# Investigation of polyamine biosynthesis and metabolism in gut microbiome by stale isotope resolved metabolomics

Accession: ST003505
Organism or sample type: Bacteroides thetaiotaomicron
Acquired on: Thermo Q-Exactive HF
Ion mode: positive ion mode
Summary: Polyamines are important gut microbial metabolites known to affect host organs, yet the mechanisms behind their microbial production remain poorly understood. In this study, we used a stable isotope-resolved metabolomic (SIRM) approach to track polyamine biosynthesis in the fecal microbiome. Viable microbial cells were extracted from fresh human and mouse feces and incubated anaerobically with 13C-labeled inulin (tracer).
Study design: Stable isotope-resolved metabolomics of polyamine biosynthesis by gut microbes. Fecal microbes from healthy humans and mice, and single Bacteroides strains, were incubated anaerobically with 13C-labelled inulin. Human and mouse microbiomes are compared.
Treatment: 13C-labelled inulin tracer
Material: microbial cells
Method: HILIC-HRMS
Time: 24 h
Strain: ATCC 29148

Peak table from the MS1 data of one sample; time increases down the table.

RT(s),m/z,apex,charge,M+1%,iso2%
32,99.0556,3.1e6,-,-,-
32,137.1071,2.5e6,-,-,-
32,125.0709,2.1e6,-,-,-
32,137.0820,2.1e6,-,-,-
32,148.0863,1.9e6,-,-,-
32,162.1022,1.6e6,-,-,-
32,139.0865,1.5e6,-,-,-
32,149.0820,1.5e6,-,-,-
32,152.0817,1.2e6,-,-,-
32,175.0976,8.7e5,-,-,-
32,151.0855,7.4e5,-,-,-
32,161.0816,7.0e5,-,-,-
32,178.0961,5.4e5,-,-,-
32,201.1124,3.2e5,-,-,-
32,127.0866,3.2e6,-,-,-
32,195.1239,3.2e6,-,-,-
32,164.1180,3.1e6,-,-,-
32,130.0975,3.1e6,-,-,-
32,169.1083,3.1e6,-,-,-
32,197.1396,3.0e6,-,-,-
32,209.1395,2.9e6,-,-,-
32,144.1130,2.8e6,-,-,-
32,139.0977,2.8e6,-,-,-
32,141.1133,2.8e6,-,-,-
32,141.1385,2.6e6,-,-,-
32,206.1399,2.6e6,-,-,-
32,100.0872,2.6e6,-,-,-
32,196.1443,2.6e6,-,-,-
32,207.1603,2.5e6,-,-,-
32,140.0817,2.5e6,-,-,-
32,180.1493,2.5e6,-,-,-
32,145.0971,2.4e6,-,-,-
32,141.1021,2.4e6,-,-,-
32,155.1289,2.4e6,-,-,-
32,205.1446,2.4e6,-,-,-
32,158.1287,2.3e6,-,-,-
32,220.1554,2.3e6,-,-,-
32,184.1443,2.3e6,-,-,-
32,128.0818,2.3e6,-,-,-
32,223.1552,2.2e6,-,-,-
32,194.1399,2.2e6,-,-,-
32,192.1242,2.2e6,-,-,-
32,211.1552,2.1e6,-,-,-
32,163.0976,2.1e6,-,-,-
32,117.1024,2.1e6,-,-,-
32,181.1082,2.1e6,-,-,-
32,127.0978,2.0e6,-,-,-
32,178.1337,1.9e6,-,-,-
32,116.0820,1.9e6,-,-,-
32,207.1239,1.8e6,-,-,-
32,232.1555,1.8e6,-,-,-
32,155.1177,1.8e6,-,-,-
32,169.1446,1.8e6,-,-,-
32,156.1495,1.8e6,-,-,-
32,208.1555,1.7e6,-,-,-
32,218.1398,1.7e6,-,-,-
32,221.1395,1.7e6,-,-,-
32,182.1651,1.6e6,-,-,-
32,236.1504,1.6e6,-,-,-
32,159.1127,1.6e6,-,-,-
32,222.1348,1.6e6,-,-,-
32,204.1242,1.5e6,-,-,-
32,155.0926,1.5e6,-,-,-
32,180.1130,1.5e6,-,-,-
32,194.1287,1.5e6,-,-,-
32,193.1083,1.5e6,-,-,-
32,235.1553,1.5e6,-,-,-
32,234.1711,1.4e6,-,-,-
32,219.1601,1.4e6,-,-,-
32,186.1236,1.4e6,-,-,-
32,184.1079,1.4e6,-,-,-
32,198.1236,1.4e6,-,-,-
32,246.1711,1.3e6,-,-,-
32,172.1443,1.3e6,-,-,-
32,248.1505,1.3e6,-,-,-
32,198.1599,1.3e6,-,-,-
32,178.1085,1.3e6,-,-,-
32,237.1708,1.3e6,-,-,-
32,171.1491,1.2e6,-,-,-
32,210.1599,1.2e6,-,-,-
32,208.1442,1.2e6,-,-,-
32,233.1507,1.2e6,-,-,-
32,166.0973,1.2e6,-,-,-
32,262.1660,1.1e6,-,-,-
32,203.1288,1.1e6,-,-,-
32,167.0926,1.0e6,-,-,-
32,173.1284,1.0e6,-,-,-
32,171.1238,1.0e6,-,-,-
32,169.1333,1.0e6,-,-,-
32,234.1348,1.0e6,-,-,-
32,208.1191,1.0e6,-,-,-
32,230.1398,9.9e5,-,-,-
32,190.1085,9.8e5,-,-,-
32,153.1021,9.7e5,-,-,-
32,170.0923,9.7e5,-,-,-
32,217.1446,9.6e5,-,-,-
32,212.1392,9.4e5,-,-,-
32,117.0659,8.8e5,-,-,-
32,189.1131,8.8e5,-,-,-
32,157.1083,8.7e5,-,-,-
